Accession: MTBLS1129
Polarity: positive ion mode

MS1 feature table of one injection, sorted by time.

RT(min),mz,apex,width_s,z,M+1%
2.34,229.152,3.6e3,5,-,-
2.34,302.196,3.1e3,3,-,-
2.34,170.060,1.6e4,2,1,11
2.34,622.077,1.3e4,2,2,96
2.34,498.265,5.6e3,3,-,-
2.34,142.065,5.4e3,2,-,-
2.34,442.991,5.2e3,3,2,55
2.34,243.044,4.7e3,2,-,-
2.34,631.561,3.6e3,3,2,80
2.34,829.098,3.1e3,2,3,115
2.34,273.071,2.6e3,2,-,-
2.34,193.521,2.3e3,2,-,-
2.34,447.132,2.3e3,1,-,-
2.35,622.327,1.8e4,2,1,5
2.35,289.049,1.5e4,2,-,-
2.35,159.092,1.1e4,2,-,-
2.35,117.058,8.5e3,2,-,-
2.35,498.064,8.4e3,2,-,-
2.35,132.081,8.4e3,2,-,-
2.35,115.054,7.2e3,2,-,-
2.35,497.863,7.2e3,2,-,-
2.35,130.065,7.1e3,2,-,-
2.35,227.081,6.4e3,1,-,-
2.35,373.000,5.9e3,2,1,18
2.35,622.828,5.7e3,3,-,-
2.35,306.040,5.5e3,2,-,-
2.35,443.240,4.8e3,3,-,-
2.35,631.813,4.6e3,2,-,-
2.35,498.465,3.1e3,2,-,-
2.35,505.654,2.9e3,3,-,-
2.35,658.839,2.6e3,6,2,72
2.35,160.076,2.5e3,2,-,-
2.35,505.452,2.3e3,3,-,-
2.35,311.032,2.3e3,2,-,-
2.35,290.057,2.2e3,2,-,-
2.35,341.011,2.2e3,2,-,-
2.35,505.852,2.2e3,3,-,-
2.35,590.316,1.1e4,3,3,61
2.35,302.082,3.9e3,2,-,-
2.36,590.812,3.1e3,3,2,47
2.36,654.342,2.7e3,3,-,-
2.36,414.907,2.6e3,2,3,71
2.37,708.107,6.0e3,3,2,129
2.37,567.091,5.6e3,3,-,-
2.37,590.061,4.8e3,3,2,101
2.37,566.690,4.2e3,2,-,-
2.37,708.857,4.0e3,2,-,-
2.37,529.277,3.6e3,3,2,34
2.37,639.833,3.5e3,3,2,108
2.37,529.025,3.1e3,3,2,78
2.37,717.845,3.0e3,2,-,-
2.37,567.289,3.0e3,2,-,-
2.37,472.450,2.6e3,2,-,-
2.37,705.029,2.5e3,3,3,111
2.37,512.270,2.4e3,3,-,-
2.37,708.359,9.5e3,2,-,-
2.37,566.889,6.9e3,2,-,-
2.37,640.085,4.6e3,3,-,-
2.37,639.841,3.7e3,3,2,104
2.37,574.479,2.2e3,3,-,-
2.37,304.177,2.2e3,2,-,-
2.38,405.602,6.6e3,2,2,35
2.38,378.641,4.7e3,3,2,51
2.38,367.656,4.3e3,2,2,37
2.38,397.615,2.5e3,2,2,48
2.38,301.076,2.3e3,54,-,-
2.38,772.249,2.2e3,2,-,-
2.38,475.254,3.3e3,3,2,42
2.38,130.017,3.0e3,3,-,-
2.38,147.035,2.6e3,11,-,-
2.39,441.331,1.1e4,2,-,-
2.39,221.169,7.9e3,2,-,-
2.39,475.503,3.1e3,3,-,-
2.39,114.092,2.8e3,3,-,-
2.39,633.332,2.4e3,3,3,90
2.39,255.010,2.2e3,4,-,-
2.39,682.040,4.3e3,2,3,108
2.39,532.529,3.1e3,2,2,75
2.39,218.977,3.0e3,15,-,-
2.39,255.003,2.2e3,5,-,-
2.40,274.965,4.2e3,3,-,-
2.40,532.778,3.2e3,3,-,-
2.40,534.289,2.3e3,3,3,95
2.40,101.952,2.2e3,3,-,-
2.40,692.043,5.1e3,2,3,116
2.40,509.608,5.0e3,2,3,95
2.40,304.134,3.2e3,2,-,-
2.40,302.927,2.2e3,55,-,-
2.41,272.936,8.6e3,9,-,-
2.41,590.050,4.7e3,3,2,97
2.41,412.559,2.7e3,6,-,-
2.41,276.181,2.4e3,2,-,-
2.41,522.780,2.1e3,2,-,-
2.42,590.304,6.3e3,2,2,36
2.42,624.319,2.9e3,2,3,76
2.42,261.143,1.6e4,2,-,-
2.42,282.907,3.8e3,3,-,-
2.43,384.770,3.6e3,2,2,53
2.43,676.081,3.2e3,3,-,-
2.43,547.622,9.7e3,2,1,20
2.43,718.305,7.3e3,2,1,32
2.43,378.632,6.6e3,2,2,35
2.43,676.337,5.8e3,3,-,-
2.43,676.585,4.4e3,3,-,-
2.43,676.836,2.3e3,2,-,-
2.44,283.175,1.4e4,3,-,-
2.44,231.907,5.8e3,10,-,-
2.44,218.977,2.6e3,2,-,-
2.44,558.038,2.4e3,3,2,76
2.44,321.131,2.4e3,1,-,-
2.44,533.865,6.1e3,2,-,-
2.44,667.078,5.6e3,2,2,42
2.44,666.826,4.4e3,2,2,97
2.44,534.065,4.2e3,2,-,-
2.44,533.664,3.8e3,2,-,-
2.44,265.196,2.9e3,3,2,25
2.44,236.992,2.9e3,3,-,-
2.44,558.286,2.6e3,3,2,39
2.44,534.269,2.3e3,2,-,-
2.45,504.935,5.3e3,2,-,-
2.45,529.789,2.4e3,2,2,56
2.46,155.155,7.0e3,2,1,11
2.46,220.023,5.6e3,31,-,-
2.46,505.605,2.4e3,2,-,-
2.46,316.212,9.6e3,2,1,18
2.46,282.903,4.0e3,7,-,-
2.46,201.109,3.2e3,3,-,-
2.46,241.999,3.0e3,20,-,-
2.48,547.952,1.1e4,2,3,85
2.48,231.907,5.2e3,2,-,-
2.48,260.925,2.7e3,9,-,-
2.48,245.917,2.6e3,36,-,-
2.48,821.416,2.4e3,3,2,77
2.48,560.596,2.7e3,3,3,80
2.49,301.119,9.6e3,4,-,-
2.49,244.155,3.3e3,3,-,-
2.49,275.987,2.3e3,3,-,-
2.49,216.086,2.2e3,11,-,-
2.50,384.771,1.7e4,3,2,45
2.50,768.534,3.3e3,2,-,-
2.50,505.263,6.0e3,4,3,81
2.50,426.135,5.6e3,2,-,-
2.50,274.965,4.8e3,5,-,-
2.50,146.029,4.1e3,12,-,-
2.50,258.130,3.8e3,15,-,-
2.50,130.016,2.9e3,4,-,-
2.50,520.238,2.2e3,3,3,73
2.51,341.927,3.5e3,3,-,-
2.51,268.660,6.3e3,3,-,-
2.51,222.150,3.7e3,2,-,-
2.52,318.877,1.1e4,2,-,-
2.52,188.919,1.0e4,1,-,-
2.52,231.908,7.3e3,17,-,-
2.52,491.827,6.8e3,2,-,-
2.52,88.023,6.6e3,1,-,-
2.52,280.096,6.4e3,1,-,-
2.52,368.847,6.1e3,3,-,-
2.52,100.113,5.7e3,2,-,-
2.52,77.039,5.4e3,3,-,-
2.52,458.859,4.4e3,2,-,-
2.52,229.144,3.1e3,3,-,-
2.52,250.940,2.9e3,3,-,-
2.52,361.868,2.3e3,6,-,-
2.52,269.126,1.5e4,2,-,-
2.52,236.073,4.3e3,3,-,-
2.52,285.096,4.1e3,2,-,-
2.52,188.070,3.4e3,2,-,-
2.53,585.374,1.6e4,2,1,26
2.53,293.191,4.4e3,2,2,28
2.53,218.977,3.0e3,15,-,-
2.53,274.965,4.5e3,8,-,-
2.53,282.907,4.1e3,3,-,-
2.54,272.933,9.4e3,14,-,-
2.54,765.370,3.7e3,2,2,90
2.54,523.234,3.3e3,2,3,76
2.54,392.677,2.3e3,2,-,-
2.54,295.128,4.0e3,2,-,-
2.54,219.899,2.5e3,8,-,-
2.54,275.987,2.3e3,30,-,-
2.54,556.479,2.2e3,3,-,-
2.56,282.903,4.0e3,8,-,-
2.56,327.200,1.7e4,2,1,14
2.56,344.228,1.4e4,2,1,15
2.56,130.158,4.0e3,7,-,-
2.56,365.157,2.9e3,2,-,-
2.56,533.529,2.2e3,2,-,-
2.57,147.092,6.2e3,3,1,14
2.58,271.916,4.1e3,91,-,-
2.58,124.041,2.6e3,49,-,-
2.58,526.360,2.9e3,2,2,65
2.58,258.133,2.5e3,3,-,-
2.58,204.889,2.1e3,17,-,-
2.59,233.140,2.6e3,2,-,-
2.59,358.198,2.4e3,2,-,-
2.60,230.889,3.1e3,28,-,-
2.60,628.002,3.4e3,2,-,-
2.61,770.562,1.6e4,3,3,124
2.61,679.210,1.1e4,2,-,-
2.61,661.348,5.5e3,2,-,-
2.61,578.052,3.6e3,3,-,-
2.61,594.190,3.5e3,3,2,55
2.61,627.995,3.2e3,3,-,-
2.61,733.227,3.2e3,2,-,-
2.61,924.276,3.0e3,3,-,-
2.61,733.087,2.9e3,3,-,-
2.61,627.826,2.9e3,2,3,81
2.61,733.373,2.5e3,2,-,-
2.61,932.065,2.5e3,3,-,-
2.61,732.945,2.4e3,2,-,-
2.61,619.319,2.3e3,3,-,-
2.61,538.427,2.1e3,3,-,-
2.61,660.628,1.6e4,3,-,-
2.61,770.568,1.6e4,2,3,128
2.61,661.059,1.5e4,2,-,-
2.61,834.412,1.5e4,2,1,8
2.61,771.067,1.3e4,3,-,-
2.61,679.070,1.1e4,2,-,-
2.61,578.304,1.1e4,2,-,-
2.61,834.244,1.1e4,2,3,132
2.61,834.749,1.0e4,2,-,-
2.61,578.428,9.7e3,2,-,-
2.61,924.678,9.6e3,2,-,-
2.61,792.078,9.1e3,2,-,-
2.61,678.923,8.9e3,2,-,-
2.61,924.877,8.5e3,3,-,-
2.61,578.178,8.2e3,2,2,52
2.61,621.069,8.0e3,3,1,21
2.61,679.355,8.0e3,2,-,-
2.61,661.203,7.7e3,2,-,-
2.61,993.103,7.4e3,2,-,-
2.61,621.823,7.3e3,2,-,-
2.61,782.570,7.1e3,2,-,-
2.61,715.358,7.1e3,2,-,-
2.61,578.553,6.9e3,2,-,-
2.61,660.487,6.9e3,2,1,34
2.61,924.476,6.7e3,3,1,25
2.61,770.399,6.7e3,2,1,60
2.61,670.920,6.5e3,3,-,-
2.61,715.501,6.3e3,2,-,-
2.61,792.411,6.2e3,2,-,-
2.61,925.077,6.0e3,2,-,-
2.61,715.645,5.7e3,2,-,-
2.61,715.214,5.1e3,2,-,-
2.61,834.079,5.1e3,2,1,85
2.61,694.929,4.7e3,2,-,-
2.61,594.439,4.5e3,3,-,-
2.61,792.572,4.1e3,3,-,-
2.61,925.279,3.8e3,2,-,-
2.61,695.073,3.8e3,3,-,-
2.61,621.946,3.7e3,2,-,-
2.61,950.289,3.6e3,3,-,-
2.61,715.788,3.4e3,2,-,-
2.61,998.300,3.3e3,2,-,-
2.61,776.890,3.3e3,3,3,101
2.61,950.490,3.2e3,2,-,-
2.61,998.098,3.1e3,3,-,-
2.61,791.741,3.0e3,3,1,75
2.61,695.214,3.0e3,3,-,-
2.61,932.269,3.0e3,2,-,-
2.61,678.777,2.9e3,2,1,47
2.61,594.559,2.9e3,3,-,-
2.61,997.901,2.9e3,2,-,-
2.61,950.693,2.9e3,2,-,-
2.61,932.470,2.9e3,2,-,-
2.61,460.118,2.9e3,2,-,-
2.61,695.360,2.7e3,2,-,-
2.61,950.086,2.7e3,2,-,-
2.61,855.099,2.7e3,3,3,83
2.61,749.731,2.4e3,2,-,-
2.61,619.193,2.4e3,2,-,-
2.61,840.567,2.3e3,3,3,152
2.61,715.929,2.2e3,2,-,-
2.61,782.235,2.2e3,2,1,78
2.62,994.107,1.1e4,2,-,-
2.62,448.188,8.3e3,2,3,67
2.62,791.912,7.5e3,2,3,109
2.62,671.065,7.4e3,3,-,-
2.62,670.778,6.0e3,3,-,-
2.62,642.481,5.8e3,1,-,-
2.62,594.309,5.1e3,3,-,-
2.62,679.499,4.7e3,3,-,-
2.62,671.777,4.7e3,2,2,58
2.62,587.307,4.5e3,2,-,-
2.62,671.209,4.4e3,3,-,-
2.62,777.061,4.2e3,3,-,-
2.62,782.905,4.1e3,2,-,-
2.62,671.351,4.0e3,2,-,-
2.62,642.620,3.6e3,3,-,-
2.62,587.433,3.5e3,2,-,-
2.62,840.739,3.5e3,3,2,54
2.62,145.001,3.5e3,35,-,-
2.62,694.785,3.3e3,3,-,-
2.62,587.182,3.2e3,2,-,-
2.62,749.224,3.0e3,2,3,124
2.62,938.883,3.0e3,3,-,-
2.62,587.057,3.0e3,2,2,59
2.62,619.071,2.9e3,3,-,-
2.62,939.084,2.8e3,2,-,-
2.62,678.785,2.8e3,3,-,-
2.62,670.634,2.7e3,3,-,-
2.62,841.069,2.5e3,3,-,-
2.62,679.642,2.4e3,3,-,-
2.62,619.200,2.4e3,3,-,-
2.62,938.687,2.4e3,2,-,-
2.62,578.802,2.4e3,3,-,-
2.62,562.420,2.4e3,2,-,-
2.62,777.394,2.4e3,3,-,-
2.62,562.295,2.4e3,2,-,-
2.62,460.838,2.2e3,2,3,71
2.62,782.403,4.6e3,3,3,139
2.62,749.392,4.1e3,2,-,-
2.62,258.133,3.1e3,3,-,-
2.62,831.581,3.0e3,2,3,127
2.63,177.138,3.6e3,5,-,-
2.63,745.418,3.5e3,2,1,47
2.63,236.999,3.1e3,2,-,-
2.63,218.974,2.7e3,5,-,-
2.63,392.187,2.6e3,2,-,-
2.64,574.495,6.6e3,2,-,-
2.64,574.694,5.2e3,2,-,-
2.64,574.294,3.8e3,2,-,-
2.64,574.895,3.1e3,2,-,-
2.64,717.865,2.8e3,2,-,-
2.64,790.241,4.5e3,3,-,-
2.64,592.935,4.2e3,3,-,-
2.64,593.062,3.9e3,2,-,-
2.64,592.810,3.3e3,2,2,50
2.64,593.185,2.9e3,3,-,-
2.64,502.216,2.2e3,2,3,91
2.65,677.495,5.5e3,3,-,-
2.65,677.349,4.4e3,3,-,-
2.65,677.781,4.2e3,2,-,-
2.65,733.841,4.0e3,2,2,69
2.65,790.075,3.2e3,3,3,128
2.65,790.574,2.9e3,3,-,-
2.65,260.925,2.5e3,9,-,-
2.65,677.924,2.3e3,2,-,-
2.65,948.095,2.2e3,2,-,-
2.65,677.637,4.7e3,3,-,-
2.65,190.089,3.0e3,2,-,-
2.67,388.253,1.8e4,2,1,14
2.67,371.228,7.8e3,2,-,-
2.67,362.241,3.8e3,2,-,-
2.67,593.908,1.5e4,3,-,-
2.67,594.108,1.3e4,2,-,-
2.67,593.705,9.2e3,2,1,19
2.67,594.308,7.7e3,2,-,-
2.67,742.132,5.8e3,2,2,57
2.67,495.091,4.3e3,2,3,56
2.67,594.509,3.6e3,3,-,-
2.67,741.878,3.4e3,2,2,139
2.67,494.924,2.9e3,2,3,136
2.67,236.992,2.8e3,3,-,-
2.67,61.008,2.5e3,36,-,-
2.68,318.193,3.3e3,3,-,-
2.68,706.229,3.2e3,3,-,-
2.68,823.595,2.8e3,3,2,67
2.68,601.495,2.3e3,2,-,-
2.68,70.013,6.3e3,127,-,-
2.68,706.081,3.0e3,3,-,-
2.68,667.092,2.7e3,2,-,-
2.68,705.938,2.6e3,3,-,-
2.68,728.042,2.6e3,3,3,66
2.68,599.386,2.5e3,2,-,-
2.68,706.369,2.4e3,3,-,-
2.68,706.515,2.2e3,2,-,-
2.68,617.951,2.2e3,3,-,-
2.68,666.841,2.1e3,2,2,91
2.69,699.355,6.0e3,2,-,-
2.69,699.105,4.0e3,2,2,114
2.69,699.856,2.2e3,2,-,-
2.69,377.146,1.7e4,2,1,18
2.69,399.126,5.8e3,2,-,-
2.69,336.192,5.0e3,2,1,19
2.69,387.158,4.7e3,2,-,-
2.69,605.309,3.5e3,2,2,64
2.69,125.037,2.3e3,41,-,-
2.70,215.125,1.7e4,4,-,-
2.70,272.186,1.3e4,2,-,-
2.70,543.617,5.6e3,2,3,83
2.70,627.293,3.8e3,2,2,71
2.70,236.070,3.4e3,3,-,-
2.70,450.500,2.7e3,3,-,-
2.70,450.250,2.3e3,3,2,57
2.70,617.361,8.4e3,2,1,31
2.70,328.158,2.7e3,2,-,-
2.71,147.091,1.5e4,4,1,11
2.71,246.170,1.1e4,2,1,13
2.71,830.198,4.6e3,3,1,28
2.71,905.020,2.8e3,3,-,-
2.71,904.822,2.5e3,3,-,-
2.71,319.167,2.4e3,2,-,-
2.71,758.574,1.7e4,2,1,71
2.71,759.577,1.4e4,3,-,-
2.71,947.964,1.1e4,2,-,-
2.71,766.562,1.1e4,2,-,-
2.71,766.761,8.7e3,3,-,-
2.71,787.372,8.0e3,2,2,53
2.71,957.947,7.4e3,2,2,59
2.71,830.396,6.5e3,3,-,-
